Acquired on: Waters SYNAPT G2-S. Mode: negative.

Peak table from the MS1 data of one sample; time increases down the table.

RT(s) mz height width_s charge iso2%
432 495.208 2.6e3 4 1 -
432 320.116 1.3e3 9 - -
432 539.247 1.5e3 3 1 -
432 896.097 8.2e2 2 - -
432 404.191 8.5e3 6 1 4
433 472.178 2.1e3 7 1 -
435 482.195 2.4e3 5 1 13
435 504.176 1.5e3 3 1 -
436 353.032 8.3e2 2 - -
437 472.179 8.3e2 2 - -
437 172.098 5.0e3 5 1 -
437 240.085 1.6e3 6 - -
437 130.087 1.5e3 6 - -
437 145.066 8.5e2 6 - -
437 631.310 8.4e2 4 - -
437 263.113 9.3e2 9 - -
437 284.110 9.2e2 6 - -
439 907.889 1.1e3 2 2 -
439 263.066 8.1e2 7 - -
439 896.899 1.8e3 4 2 -
442 514.297 2.1e3 6 1 -
442 397.221 9.4e2 4 - -
443 828.109 9.6e2 15 - -
443 418.160 1.2e3 3 1 -
443 669.423 8.4e2 3 - -
444 458.153 1.5e3 4 1 -
444 669.427 9.4e2 4 - -
444 436.170 3.6e3 3 1 -
444 404.191 2.6e3 4 1 -
444 526.139 1.2e3 3 - -
444 398.867 7.9e2 8 - -
446 348.086 4.8e3 8 1 7
446 370.067 2.1e3 8 1 -
447 237.087 9.3e2 5 - -
448 806.331 2.5e3 3 1 8
449 598.353 1.1e3 3 1 -
449 392.049 7.9e2 9 - -
450 116.928 8.9e2 32 - -
451 1032.495 8.9e2 4 2 -
452 74.025 9.8e2 4 - -
453 172.098 4.5e3 6 - -
453 284.111 8.0e2 6 - -
453 201.113 8.8e2 4 - -
453 719.406 7.8e2 3 1 -
453 240.085 2.4e3 5 1 -
453 1040.538 1.1e3 3 1 -
454 375.095 1.6e3 5 - -
456 964.936 1.1e3 8 1 -
457 953.944 1.8e3 6 - -
457 964.434 1.1e3 4 1 -
458 954.445 8.8e2 7 - -
458 587.736 2.6e3 3 2 -
458 598.727 1.3e3 4 2 -
459 953.443 1.8e3 8 - -
459 208.061 2.0e3 4 1 -
459 137.024 1.3e3 28 - -
459 150.915 1.1e3 12 - -
460 321.094 7.7e2 3 - -
460 377.196 8.8e2 4 - -
463 670.349 1.6e3 8 1 -
463 399.223 1.4e3 3 1 -
465 472.178 7.9e3 3 1 8
466 404.191 3.3e4 3 1 4
466 270.095 1.9e3 3 - -
466 540.165 1.1e3 4 1 -
466 397.194 9.2e2 5 - -
466 426.172 9.9e2 3 - -
466 896.953 7.9e2 3 2 -
467 339.107 2.4e3 5 1 -
468 514.297 8.6e3 3 1 -
468 536.280 8.1e2 4 - -
469 624.370 1.9e3 4 1 -
469 327.192 1.8e3 4 1 -
470 277.155 8.1e2 4 - -
474 272.022 9.8e2 4 - -
474 202.108 8.6e3 5 1 -
474 397.194 2.1e3 4 1 -
474 284.111 1.8e3 6 - -
474 658.774 1.1e3 2 2 -
474 786.869 7.8e2 3 2 -
474 74.025 2.7e3 5 - -
474 270.095 2.2e3 5 1 -
474 845.880 9.7e2 12 2 -
475 172.098 1.5e4 5 1 -
475 240.085 5.8e3 6 - -
475 367.184 3.4e3 4 1 -
475 302.055 1.4e3 6 - -
475 713.380 1.1e3 3 1 -
476 381.227 1.5e3 9 1 -
476 618.323 8.6e2 3 - -
478 649.363 9.9e2 5 1 -
479 274.067 1.3e3 5 - -
479 206.082 3.1e3 5 1 -
479 195.064 2.7e3 3 1 -
479 173.082 1.9e3 4 - -
479 164.072 8.6e2 6 - -
480 263.051 8.0e2 3 - -
480 612.369 2.2e3 3 1 -
481 377.195 1.2e3 5 - -
481 355.138 2.1e3 4 - -
481 1034.488 1.6e3 3 3 -
481 1041.813 1.0e3 2 3 -
483 414.067 7.8e2 4 - -
485 964.435 1.9e3 4 2 -
485 390.169 1.4e3 4 1 -
486 953.443 3.0e3 3 2 -
486 975.425 9.6e2 3 2 -
487 341.207 2.0e3 3 1 -
488 116.929 1.1e3 23 - -
489 813.387 1.0e3 3 1 22
489 896.411 3.1e3 3 1 21
489 357.213 1.3e3 4 1 -
491 644.260 1.6e3 4 2 -
493 339.130 8.2e2 4 - -
493 359.124 2.6e3 3 - -
493 381.105 1.2e3 3 - -
493 315.134 8.5e2 3 - -
494 274.063 8.1e2 4 - -
494 715.359 7.7e2 2 - -
494 207.012 1.4e3 5 - -
495 338.127 4.3e3 5 - -
495 493.222 1.0e3 4 1 -
495 242.139 8.4e2 4 1 -
496 293.063 1.3e3 4 1 19
497 1039.998 9.2e2 2 2 -
497 836.430 8.1e2 2 1 -
497 670.350 4.2e3 4 1 11
497 1029.006 1.3e3 4 2 -
498 521.236 2.0e3 4 2 -
498 1043.476 1.0e3 4 1 -
501 272.054 1.5e3 7 - -
501 204.066 4.5e3 7 1 -
502 418.207 3.5e3 3 1 7
503 486.194 9.3e2 2 1 -
503 201.113 1.4e3 4 1 -
504 167.108 3.5e3 6 - -
504 297.095 1.7e3 6 - -
504 1088.518 9.0e2 3 - -
504 229.108 1.1e4 6 1 2
505 397.221 7.7e2 3 - -
506 794.887 1.5e3 5 - -
507 795.388 1.1e3 5 1 -
508 371.229 1.1e3 3 1 -
509 380.079 1.9e3 5 1 -
509 556.308 1.5e3 3 - -
509 427.232 2.1e3 3 1 -
510 512.318 1.7e3 4 1 -
511 260.931 1.2e3 5 - -
511 206.082 7.7e2 10 - -
512 449.213 1.8e3 4 1 -
512 262.929 1.3e3 5 - -
512 236.093 7.6e3 5 1 -
512 163.034 1.3e3 5 - -
512 388.994 1.2e3 3 1 50
512 381.227 5.8e3 4 1 3
512 304.080 1.7e3 5 - -
